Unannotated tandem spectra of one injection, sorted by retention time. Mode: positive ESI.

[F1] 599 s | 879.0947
strong (>30%): 879.0971
medium (5-30%): 217.1108 226.9490 715.4863 783.8812 856.0856 860.5944 860.9349 875.5673 875.6689 876.1115 876.6344 876.6755 877.1190

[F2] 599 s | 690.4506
strong (>30%): 666.7801 667.1080 667.4481 667.7862 668.1290 668.4551 687.4412
medium (5-30%): 226.9525 485.3893 643.4330 668.7935 687.1234 687.5009 690.4560

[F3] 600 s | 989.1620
strong (>30%): 989.1658
medium (5-30%): 226.9520 965.6609 966.1634 986.1922 986.6930 987.1863
weak (<5%): 87.0444 563.4031 573.3626 720.0034 966.6630 985.6694 986.8034

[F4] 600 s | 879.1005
strong (>30%): 879.0989
medium (5-30%): 200.9538 226.9507 430.9218 843.5715 844.0933 856.0922 860.5840 860.9067 875.5740 875.6486 876.1415 876.6346 876.6968

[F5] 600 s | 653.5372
strong (>30%): 337.1024 653.5311
medium (5-30%): 338.1061 447.8968 651.1848 651.5322 651.6913 651.9504
weak (<5%): 117.0896 243.9402 515.9874 628.7736 651.4352 651.4749

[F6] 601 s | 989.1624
strong (>30%): 989.1647
medium (5-30%): 965.6658 966.1615 986.6888 987.1954
weak (<5%): 87.0441 203.1288 226.9506 937.1450 944.1617 960.6729 966.6637 985.7133 986.1866

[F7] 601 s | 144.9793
strong (>30%): 121.9653
medium (5-30%): 131.9607 144.9819
weak (<5%): 122.9689

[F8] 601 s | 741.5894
strong (>30%): 741.5851
medium (5-30%): 739.5106 739.5692
weak (<5%): 200.9485 255.2233 298.9786 417.2628 725.6134 733.3838 737.7465 738.3964 738.4779 739.4589 739.8098

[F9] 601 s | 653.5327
strong (>30%): 337.1041 653.5377
medium (5-30%): 133.9881 158.9645 338.1084 339.1082 447.3127 629.1005 650.4409 651.4518 651.5219 651.6893 651.9424
weak (<5%): 373.2440

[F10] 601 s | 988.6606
strong (>30%): 988.6642
medium (5-30%): 965.6564 966.1629 986.1798 986.6908
weak (<5%): 87.0439 158.9536 226.9485 362.9284 937.1571 966.6553 967.1597 968.1805 985.7502

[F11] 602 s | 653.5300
strong (>30%): 337.1052 653.5342
medium (5-30%): 226.9532 338.1092 651.4397 651.5289 651.6965
weak (<5%): 80.9481 317.8935 379.9078 447.9073 609.4220 628.7669 651.9471

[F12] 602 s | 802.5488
strong (>30%): 226.9532 783.5396 783.8781 784.2110 802.5406
medium (5-30%): 362.9305 430.9079 498.9052 784.5402 784.8672 799.6107 800.5490 800.6187 800.8903

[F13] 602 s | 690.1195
strong (>30%): 667.4524 667.7845 668.1169 686.4520 686.7985 687.1350 687.5078
medium (5-30%): 216.9195 420.8920 666.7655 667.1017 668.4598 687.4574 688.5109

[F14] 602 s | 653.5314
strong (>30%): 337.1039 653.5327
medium (5-30%): 226.9507 338.1034 447.9019 651.4532 651.5194 651.6979 651.9457
weak (<5%): 317.1780 338.0739 362.9242 379.9261 650.4827

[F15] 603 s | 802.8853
strong (>30%): 226.9510 783.5367 783.8712 784.2075
medium (5-30%): 87.0449 158.9604 430.9079 767.8413 784.5424 784.8864 799.5445 799.6168 800.5596 801.2340

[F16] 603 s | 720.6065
strong (>30%): 90.9755 158.9650 226.9503 667.7903 717.5438 718.5588 718.5955
medium (5-30%): 227.9660 418.8928 583.3568 599.7302 649.4428 667.4452 717.9984

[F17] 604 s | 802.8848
strong (>30%): 226.9491 783.8708 802.8804
medium (5-30%): 158.9666 498.8946 783.5539 784.1998 784.5421 798.6241 799.5477 799.6277 800.5462 800.6163 800.8757

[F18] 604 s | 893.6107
strong (>30%): 893.6236
medium (5-30%): 115.0742 226.9542 362.9261 430.9109 454.9894 543.3727 784.2102 784.8831 860.3361 890.6965 890.7769 891.6503 891.6995

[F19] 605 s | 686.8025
strong (>30%): 667.4494 667.7860 668.1119 686.7969
medium (5-30%): 226.9538 434.7841 666.7667 667.1102 683.4452 683.5333 683.9536 684.4606 684.9337 685.1314

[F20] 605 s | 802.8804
strong (>30%): 783.8794 802.8841
medium (5-30%): 158.9636 226.9518 362.9170 430.9124 498.9018 783.5412 784.2103 784.5479 799.6184 800.5641 800.6260 801.2397

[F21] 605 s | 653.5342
strong (>30%): 337.1042 653.5336
medium (5-30%): 226.9505 317.1714 338.1056 651.4445 651.5535 651.7039 651.9514
weak (<5%): 176.7933 337.2631 389.2436 637.1805 650.4471

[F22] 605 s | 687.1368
strong (>30%): 685.4341 687.1366
medium (5-30%): 101.0733 216.9264 616.5336 666.7712 667.1076 667.4556 667.7960 668.1187 683.4565 684.4650 685.4933 685.5394

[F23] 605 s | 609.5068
strong (>30%): 609.5049
medium (5-30%): 132.9869 200.9456 226.9533 337.1014 407.1593 472.9017 543.1155 572.4387 607.4830 607.9267
weak (<5%): 239.0956 355.0666 583.3253

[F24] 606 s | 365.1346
strong (>30%): 365.1354
medium (5-30%): 90.9773 158.9622 226.9495
weak (<5%): 159.9553 161.0235 228.9579 243.1004 296.9240 298.9691 307.0691 314.1664 363.1698 363.2520

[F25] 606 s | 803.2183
strong (>30%): 226.9514 803.2245
medium (5-30%): 362.9280 430.9104 498.8973 783.5379 783.8687 784.2112 784.8760 799.6273 800.6384 800.8959 801.2335 801.6352

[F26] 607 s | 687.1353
strong (>30%): 685.4407 687.1384
medium (5-30%): 226.9515 662.4518 667.1154 667.4479 667.7927 668.1198 683.5337 684.4222 685.5087 685.5508
weak (<5%): 683.4694 684.9457

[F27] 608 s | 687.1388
strong (>30%): 685.4398 687.1351
medium (5-30%): 186.1220 226.9527 667.4493 668.1208 671.1213 685.5677
weak (<5%): 175.1346 345.2058 447.2916 648.4326 683.4451 684.4962

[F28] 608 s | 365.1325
strong (>30%): 365.1362
medium (5-30%): 90.9764 158.9630 226.9503
weak (<5%): 92.9826 162.9967 185.9038 227.9545 243.0962 344.9294 363.2217

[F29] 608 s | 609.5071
strong (>30%): 609.5078
medium (5-30%): 87.0456 226.9497 336.9260 337.1078 607.3980 607.4276 607.4791 607.5148
weak (<5%): 109.0969 200.9535 404.9122 606.5193 607.9396

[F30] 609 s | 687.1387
strong (>30%): 685.4348 687.1393
medium (5-30%): 667.1041 684.4652 685.5496
weak (<5%): 139.0729 140.0652 226.9483 247.8233 331.1783 403.2447 667.4510 682.4653 685.3408

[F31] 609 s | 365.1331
strong (>30%): 365.1352
medium (5-30%): 90.9763 158.9645 226.9506
weak (<5%): 184.8884 226.9136 227.9221 243.0959 282.3037 362.0062 363.1788 363.2600

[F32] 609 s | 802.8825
strong (>30%): 799.6273 802.8820
medium (5-30%): 158.9639 226.9514 430.9132 498.9087 783.5433 783.8779 784.2092 800.6242 800.8954
weak (<5%): 394.2472 784.5386 801.2335

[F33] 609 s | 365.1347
strong (>30%): 365.1357
medium (5-30%): 90.9760 158.9620 226.9502
weak (<5%): 122.0065 243.0199 243.0990 298.9738 363.1931 363.2398

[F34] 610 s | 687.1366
strong (>30%): 685.4362 687.1366
medium (5-30%): 226.9551 667.7827 685.4914
weak (<5%): 87.0416 175.1322 186.1214 430.2876 666.7844 683.4348 683.5457 684.4473 684.7943

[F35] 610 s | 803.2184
strong (>30%): 799.6257 803.2220
medium (5-30%): 158.9623 226.9505 430.9131 498.8964 783.5374 783.8820 784.2131 784.5382 800.5602 800.6268 801.2322 801.5715

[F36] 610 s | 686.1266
strong (>30%): 686.1249
medium (5-30%): 87.0436 158.9603 226.9504 255.1548 652.1887 666.7115 668.1166 682.5422 683.4663 683.8841 684.4509 684.5118 684.5546

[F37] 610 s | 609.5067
strong (>30%): 609.5067
medium (5-30%): 90.9763 200.9523 226.9510 607.4295 607.4791 607.5210 607.9293
weak (<5%): 110.9914 162.1264 177.1082 550.9071 568.0784 606.3886

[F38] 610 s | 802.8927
strong (>30%): 802.8837
medium (5-30%): 158.9653 226.9504 430.9121 783.5364 783.8708 784.2021 784.5401 799.5679 799.6320 800.5776 800.6280 800.9003
weak (<5%): 498.8973

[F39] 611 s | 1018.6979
strong (>30%): 1018.6963
medium (5-30%): 995.1824 995.6970 1015.7751 1016.2145
weak (<5%): 226.9493 820.6343 988.6502 994.6800 1014.7383 1015.2092 1015.5942 1015.7300 1016.7159

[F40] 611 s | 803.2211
strong (>30%): 803.2211
medium (5-30%): 158.9590 226.9512 430.9118 498.8988 783.5385 783.8808 784.1995 799.6258 800.5524 800.6364 801.2416 801.5816 801.6317

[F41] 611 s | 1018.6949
strong (>30%): 1018.6976
medium (5-30%): 675.4891 994.6624 995.1814 1015.2139 1015.7019 1015.7676 1016.7668
weak (<5%): 229.1453 995.6882 996.1730 1016.2247 1016.7241 1016.8469

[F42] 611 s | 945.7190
strong (>30%): 945.7184
medium (5-30%): 158.9626 200.9535 226.9471 362.9259 675.4813 907.6117 943.6808
weak (<5%): 437.1831 811.4779 908.0920 908.5978 941.6957 942.7376

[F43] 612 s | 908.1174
strong (>30%): 226.9486 908.1195
medium (5-30%): 294.9291 362.9279 430.9094 566.8885 634.8826 701.5074 702.5035 702.8675 885.1114 903.6969 905.6404 905.6936

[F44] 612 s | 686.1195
strong (>30%): 686.1217
medium (5-30%): 684.4818
weak (<5%): 87.0457 117.0912 176.9571 186.1226 226.9499 306.2079 616.5042 670.7845 679.4799 683.5214 683.5581 683.9456

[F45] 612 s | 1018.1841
strong (>30%): 1018.1863
medium (5-30%): 226.9532 989.1749 994.6824 1015.7010 1015.7784 1016.1840
weak (<5%): 362.9198 820.6267 989.6567 995.1659 995.6835 996.1845 1014.7120

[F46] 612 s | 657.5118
strong (>30%): 317.1747 654.5359 657.5093
medium (5-30%): 226.9546 298.9754 315.1469 318.1749 361.2348 373.2308 588.5292 590.5128 653.5459 654.4214 655.5277

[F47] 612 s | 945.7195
strong (>30%): 945.7153
medium (5-30%): 158.9644 226.9523 675.4935 941.7432 942.6452 943.6771
weak (<5%): 283.2645 298.9787 430.9168 900.2838 908.1169 919.9368 943.7672

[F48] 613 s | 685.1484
strong (>30%): 87.0452 186.1205 215.1367 366.1542 505.3361 545.3508 681.4797 681.5514 682.0544 683.4374 685.1512

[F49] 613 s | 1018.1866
strong (>30%): 1018.1842
medium (5-30%): 995.1773 1015.2100 1015.7180 1015.7733 1016.2132
weak (<5%): 87.0446 226.9513 675.5023 989.1816 994.6507 994.6923 996.1960 1016.4472

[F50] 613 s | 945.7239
strong (>30%): 945.7241
medium (5-30%): 226.9478 675.4871 908.1217 908.6236 941.7471
weak (<5%): 284.2692 635.5015 676.4988 811.4658 941.6791 942.6512 943.6901 944.0032

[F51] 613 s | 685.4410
strong (>30%): 685.4411
medium (5-30%): 87.0454 226.9583 670.7936
weak (<5%): 216.9226 255.1524 287.1987 325.2145 343.2438 387.2249 643.4990 679.4442 683.4218 683.5734

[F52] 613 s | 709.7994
strong (>30%): 365.1338 686.1251 686.4699 686.8041 687.1349 687.4728 687.8095
medium (5-30%): 200.9512 401.2303 641.4474 706.1440 706.8096 707.4839 707.5775

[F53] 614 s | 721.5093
strong (>30%): 685.4354
medium (5-30%): 419.2516 675.5039 676.4995 686.4453 719.5014 721.5093
weak (<5%): 226.9474 383.1421 430.9132 439.2089 703.4319 718.5399 719.5853

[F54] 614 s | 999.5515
strong (>30%): 337.1040
medium (5-30%): 338.1080 685.4364 686.4443
weak (<5%): 226.9543 339.1111

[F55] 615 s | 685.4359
strong (>30%): 685.4357
weak (<5%): 685.2656

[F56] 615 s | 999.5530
strong (>30%): 337.1039
medium (5-30%): 338.1071 685.4366 686.4427
weak (<5%): 226.9489 339.1095 999.5422

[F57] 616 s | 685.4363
strong (>30%): 685.4368

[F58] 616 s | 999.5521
strong (>30%): 337.1042
medium (5-30%): 338.1086 685.4349 686.4386
weak (<5%): 687.4445

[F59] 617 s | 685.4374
strong (>30%): 685.4373

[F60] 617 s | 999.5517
strong (>30%): 337.1046
medium (5-30%): 338.1077 685.4372 686.4407
weak (<5%): 339.1087 687.4471 999.5558

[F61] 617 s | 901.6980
strong (>30%): 901.6962
medium (5-30%): 226.9516 242.2838 899.6354 899.9597
weak (<5%): 245.1014 283.2630 559.5063 861.2760 897.6507 897.7092 898.6776 899.2634 899.8840

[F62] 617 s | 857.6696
strong (>30%): 857.6693
medium (5-30%): 226.9510 802.8875 803.2308 803.8944 855.6276 855.6721
weak (<5%): 379.9201 698.6174 719.8485 803.5651 853.5739 853.6429 853.7117

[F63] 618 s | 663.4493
strong (>30%): 226.9491 327.0776 439.1975 495.2647 551.3307 607.3984 663.4579
medium (5-30%): 158.9633 252.8736 362.9272 383.1469 496.2661 552.3344 608.3872

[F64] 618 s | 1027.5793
strong (>30%): 365.1351
medium (5-30%): 226.9505 362.9225 366.1382 685.4365 1025.6576
weak (<5%): 158.9624 362.2421 367.1430 686.4467 820.6226

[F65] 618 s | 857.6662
strong (>30%): 857.6698
medium (5-30%): 855.6541
weak (<5%): 158.9642 175.1264 226.9478 362.9372 720.6035 802.8991 803.2301 840.0790 853.5903 853.6853 854.6602 855.5735

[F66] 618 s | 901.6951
strong (>30%): 901.6913
medium (5-30%): 226.9481 362.9251 899.6115 899.9545
weak (<5%): 158.9642 242.2784 283.2558 284.2667 897.6848 897.7247 897.9910 898.6534 899.6924

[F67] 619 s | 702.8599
strong (>30%): 226.9512 430.9091
medium (5-30%): 158.9621 362.9274 365.1349 389.2603 417.2560 419.2568 566.8864 698.4575 699.4639 699.9795 700.5005 700.6456

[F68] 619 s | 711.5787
strong (>30%): 686.7968 687.1361 687.4738 711.5732
medium (5-30%): 226.9503 366.1350 496.2720 686.1203 687.8098 708.5051 709.2315 709.4692 709.5325 709.5915

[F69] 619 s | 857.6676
strong (>30%): 857.6672
weak (<5%): 158.9607 226.9486 283.2566 720.6099 802.8796 803.2271 803.5511 803.8860 853.6211 853.6740 854.6585 855.5223 855.6339

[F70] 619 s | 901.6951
strong (>30%): 901.6951
medium (5-30%): 226.9525 899.6159 899.9565
weak (<5%): 158.9641 284.2666 362.9260 430.9123 498.9016 880.0255 880.6136 898.6550 899.7418 899.8792

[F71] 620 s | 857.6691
strong (>30%): 857.6669
weak (<5%): 226.9534 283.2695 362.9321 438.2890 467.3084 554.8644 802.8964 803.2244 803.5603 853.5759 853.6704 854.6494 855.6531

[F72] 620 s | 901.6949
strong (>30%): 901.6956
medium (5-30%): 226.9504 362.9277 899.6339 899.9599
weak (<5%): 158.9629 242.2827 498.9023 587.5464 880.2726 897.7042 898.6461 898.6931 899.3096

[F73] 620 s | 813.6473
strong (>30%): 150.1274 813.6419
medium (5-30%): 151.1298
weak (<5%): 226.9489 810.6098 811.6287

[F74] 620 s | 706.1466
strong (>30%): 226.9508 430.9107 686.8005 687.4664 706.1436
medium (5-30%): 158.9637 362.9282 365.1382 687.1399 687.8109 702.5406 703.5200 703.5638 704.4731

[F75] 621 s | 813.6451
strong (>30%): 150.1268 813.6443
medium (5-30%): 151.1293 226.9492 811.6198
weak (<5%): 134.0973 135.1011 430.9233 811.5239 811.5629

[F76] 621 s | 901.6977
strong (>30%): 901.6927
medium (5-30%): 158.9644 226.9509 899.6342 899.9554
weak (<5%): 283.2652 362.9223 430.9095 566.8831 634.8715 850.0654 897.6486 897.7360 900.1390

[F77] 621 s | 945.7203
strong (>30%): 945.7229
weak (<5%): 226.9515 283.2664 285.2708 285.3033 689.5012 882.6700 883.6734 917.7997 919.3052 923.1449 941.6936 942.6707 944.0369

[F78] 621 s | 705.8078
strong (>30%): 158.9646 226.9503 362.9257 365.1375 430.9140 686.8031 687.4712 705.8105
medium (5-30%): 90.9754 498.9142 687.1439 702.5372 703.5488 703.6776

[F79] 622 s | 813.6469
strong (>30%): 150.1274 813.6450
medium (5-30%): 151.1288 226.9510
weak (<5%): 809.6397 810.6908 811.5788 811.6221

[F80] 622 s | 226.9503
strong (>30%): 90.9769 158.9632
weak (<5%): 83.0845 144.1008

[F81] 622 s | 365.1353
strong (>30%): 365.1349
medium (5-30%): 90.9764 158.9656 226.9516
weak (<5%): 162.9974 211.9314 227.9474 243.1040 332.1930 363.2407 363.3239

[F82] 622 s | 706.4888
strong (>30%): 226.9503 362.9224 365.1368 430.9176 686.8033 687.1423 706.4825
medium (5-30%): 90.9775 158.9636 200.9497 687.4644 687.8187 704.4721 704.9723

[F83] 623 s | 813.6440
strong (>30%): 150.1274 813.6453
weak (<5%): 151.1314 158.9666 226.9460 283.2675 284.2643 557.4021 742.5371 797.5759 810.5546 810.6592 811.5474 811.6190

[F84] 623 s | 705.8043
strong (>30%): 226.9499 705.8043
medium (5-30%): 90.9762 158.9644 362.9284 365.1381 419.2730 430.9174 686.4694 686.8033 687.1443 687.4616 702.5468 703.5217

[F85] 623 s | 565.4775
strong (>30%): 226.9499 362.9274 565.4817
medium (5-30%): 90.9753 158.9634 294.9401 430.9123 562.3178 563.3420 563.3806
weak (<5%): 227.9540 562.4037 562.5526 563.4944

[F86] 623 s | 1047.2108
strong (>30%): 1047.2029
medium (5-30%): 158.9651 216.9733 226.9511 430.9195 641.4413 703.5253 797.0058 840.6513 906.8378 911.6883 1017.6829 1018.6704 1044.2294

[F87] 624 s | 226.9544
strong (>30%): 90.9771 158.9629
weak (<5%): 91.9782 226.9539

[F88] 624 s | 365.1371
strong (>30%): 365.1359
medium (5-30%): 90.9766 158.9616 226.9521
weak (<5%): 121.0804 159.9646 162.9938 227.9491 229.0762 243.0991 252.8743 297.1545 349.3261 363.2526

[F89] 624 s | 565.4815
strong (>30%): 158.9630 226.9498 362.9266 565.4835
medium (5-30%): 90.9772 159.9711 294.9402 430.9142 562.3441 562.3989 563.3352 563.3874
weak (<5%): 285.3215 551.3538

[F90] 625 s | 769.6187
strong (>30%): 226.9521 769.6138
medium (5-30%): 101.0718 158.9624 362.9319 419.2574 430.9107 498.9057 566.8852 703.5472 767.5372 767.6136
weak (<5%): 283.2615 767.2735

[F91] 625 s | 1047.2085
strong (>30%): 1047.2072
medium (5-30%): 87.0447 226.9531 362.9239 430.9155 702.8680 1023.6993 1044.7341
weak (<5%): 216.9246 566.8976 1017.7176 1024.7072 1042.7908 1045.5142

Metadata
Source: Homo sapiens
MS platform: maXis
Material: feces
Data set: Danone fermentation study
Accession: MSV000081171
